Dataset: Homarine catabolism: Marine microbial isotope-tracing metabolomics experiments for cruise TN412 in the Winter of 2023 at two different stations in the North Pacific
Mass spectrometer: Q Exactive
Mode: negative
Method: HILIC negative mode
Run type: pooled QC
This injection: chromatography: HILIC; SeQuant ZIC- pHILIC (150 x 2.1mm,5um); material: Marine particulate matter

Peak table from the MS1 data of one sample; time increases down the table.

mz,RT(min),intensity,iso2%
61.005,19.20,6.8e4,-
279.847,19.20,5.9e4,-
143.915,19.20,4.6e4,-
380.822,19.20,3.0e4,-
414.785,19.20,2.8e4,-
282.856,19.22,2.3e5,-
360.846,19.22,6.8e4,-
411.778,19.22,5.0e4,-
117.018,19.22,4.7e4,-
271.865,19.22,3.4e4,-
125.928,19.22,2.5e4,-
136.948,19.22,2.4e4,-
123.901,19.22,2.4e4,-
214.080,19.23,8.9e4,-
157.011,19.23,3.6e4,-
190.942,19.23,3.2e4,-
322.848,19.25,5.7e4,-
61.037,19.26,3.5e4,-
61.002,19.28,1.5e5,-
138.931,19.28,3.4e4,-
165.019,19.28,2.7e4,-
98.966,19.30,4.3e4,-
87.019,19.31,3.4e4,-
337.906,19.33,2.9e4,-
173.104,19.36,8.1e4,-
107.035,19.37,1.1e5,-
214.080,19.37,9.9e4,-
254.919,19.39,7.8e4,-
180.958,19.41,4.1e4,-
200.911,19.41,3.9e4,-
192.910,19.41,3.8e4,-
224.930,19.41,2.7e4,-
136.948,19.41,2.5e4,-
105.045,19.42,4.4e4,-
90.009,19.42,4.4e4,-
136.051,19.42,4.2e4,-
134.035,19.42,4.0e4,-
145.051,19.42,3.3e4,-
235.121,19.42,2.5e4,-
61.017,19.44,1.2e5,-
143.071,19.44,2.8e4,-
152.917,19.44,2.4e4,-
214.081,19.45,8.5e4,-
329.030,19.45,2.5e4,-
82.040,19.47,4.5e4,-
163.062,19.47,4.3e4,-
121.051,19.47,3.6e4,-
254.932,19.47,3.3e4,-
138.940,19.48,2.7e4,-
114.935,19.48,2.3e4,-
121.029,19.50,1.1e5,-
114.019,19.50,2.8e4,-
141.001,19.53,6.7e4,-
252.999,19.53,2.9e4,-
61.004,19.55,7.1e4,-
160.964,19.55,3.1e4,-
111.936,19.55,1.8e4,-
337.907,19.56,3.3e4,-
71.013,19.56,3.1e4,-
144.975,19.58,3.9e4,-
148.112,19.58,3.2e4,-
120.056,19.60,3.3e4,-
228.070,19.60,2.5e4,-
118.040,19.60,2.0e4,-
61.006,19.61,6.2e4,-
227.039,19.61,2.8e4,-
235.122,19.63,2.5e4,-
121.028,19.64,1.2e5,-
276.901,19.64,2.8e4,-
167.057,19.64,2.1e4,-
266.929,19.66,3.4e4,-
78.918,19.66,3.2e4,-
96.976,19.69,3.1e4,-
234.945,19.73,3.1e4,-
61.027,19.74,6.8e4,-
256.236,19.74,3.4e4,-
172.917,19.74,2.5e4,-
61.002,19.76,1.3e5,-
61.037,19.76,4.2e4,-
157.011,19.76,3.2e4,-
123.055,19.76,2.4e4,-
132.056,19.77,9.4e4,-
107.035,19.77,9.2e4,-
143.070,19.77,2.7e4,-
82.040,19.77,2.5e4,-
318.858,19.79,1.8e5,-
80.011,19.79,3.7e4,-
199.170,19.79,3.6e4,-
228.940,19.79,2.0e4,-
158.925,19.80,6.7e4,-
284.268,19.80,2.5e4,-
340.840,19.84,6.7e4,-
212.874,19.84,2.3e4,-
212.131,19.90,3.1e4,-
88.987,19.90,2.4e4,-
96.008,19.90,2.3e4,-
314.886,19.92,3.3e4,-
244.906,19.92,2.9e4,-
117.091,19.93,4.3e4,-
93.017,19.93,2.6e4,-
276.901,19.93,2.3e4,-
61.027,19.95,6.9e4,-
143.915,19.95,3.3e4,-
157.011,19.95,3.2e4,-
227.038,19.95,2.9e4,-
280.861,19.95,2.8e4,-
95.975,19.95,1.8e4,-
172.916,19.96,3.0e4,-
109.040,19.98,1.1e5,-
68.013,19.98,6.9e4,-
82.029,19.98,3.9e4,-
151.039,19.98,3.0e4,-
228.070,19.98,2.6e4,-
152.983,19.98,2.6e4,-
61.016,20.01,5.0e4,-
138.940,20.01,3.0e4,-
235.121,20.01,2.3e4,-
256.891,20.03,3.7e4,-
115.920,20.04,3.3e4,-
244.906,20.04,3.1e4,-
82.040,20.06,2.5e4,-
99.044,20.06,2.2e4,-
61.017,20.08,5.9e4,-
144.975,20.08,3.4e4,-
220.936,20.08,2.9e4,-
143.071,20.09,2.9e4,-
180.958,20.09,2.6e4,-
61.004,20.12,5.6e4,-
228.932,20.12,5.4e4,-
212.017,20.12,3.3e4,-
192.910,20.14,3.2e4,-
114.019,20.17,2.7e4,-
96.996,20.17,2.3e4,-
98.966,20.20,3.3e4,-
106.040,20.22,2.2e5,-
61.026,20.22,5.3e4,-
92.024,20.22,4.1e4,-
132.056,20.22,2.9e4,-
61.017,20.23,7.9e4,-
310.878,20.23,1.9e4,-
141.001,20.25,6.9e4,-
328.925,20.25,5.2e4,-
93.008,20.25,4.2e4,-
266.929,20.25,3.3e4,-
224.907,20.25,2.7e4,-
211.280,20.25,2.2e4,-
61.002,20.27,1.0e5,-
158.934,20.27,4.0e4,-
98.955,20.27,2.5e4,-
136.948,20.27,2.2e4,-
214.082,20.28,1.1e5,-
227.038,20.28,2.9e4,-
337.906,20.30,4.3e4,-
140.965,20.30,3.3e4,-
198.966,20.30,2.9e4,-
61.004,20.31,5.8e4,-
152.917,20.31,3.9e4,-
90.009,20.31,3.4e4,-
232.950,20.33,3.6e4,-
354.879,20.34,1.9e4,-
235.121,20.38,2.3e4,-
212.874,20.39,3.0e4,-
151.039,20.41,3.1e4,-
87.019,20.41,2.7e4,-
228.932,20.42,6.1e4,-
61.027,20.44,5.9e4,-
234.945,20.44,2.0e4,-
61.008,20.45,5.6e4,-
144.975,20.45,3.0e4,-
256.236,20.45,2.6e4,-
300.905,20.45,2.5e4,-
96.976,20.47,2.4e4,-
61.009,20.49,3.8e4,-
117.928,20.50,1.3e5,-
61.027,20.52,5.6e4,-
114.935,20.52,3.2e4,-
78.918,20.52,3.1e4,-
141.001,20.53,6.4e4,-
198.966,20.53,2.7e4,-
152.983,20.53,2.6e4,-
200.911,20.55,3.1e4,-
198.954,20.57,4.9e4,-
180.958,20.57,3.5e4,-
314.887,20.57,2.4e4,-
157.011,20.60,3.2e4,-
199.170,20.60,2.5e4,-
68.013,20.63,3.4e4,-
256.236,20.63,2.6e4,-
214.080,20.68,9.9e4,-
169.098,20.69,4.4e4,-
87.019,20.69,2.5e4,-
123.901,20.69,2.3e4,-
106.040,20.71,2.3e5,-
61.010,20.71,3.1e4,-
90.009,20.71,3.1e4,-
82.029,20.71,2.9e4,-
172.916,20.71,2.8e4,-
284.268,20.71,1.9e4,-
227.037,20.72,2.8e4,-
61.026,20.75,5.3e4,-
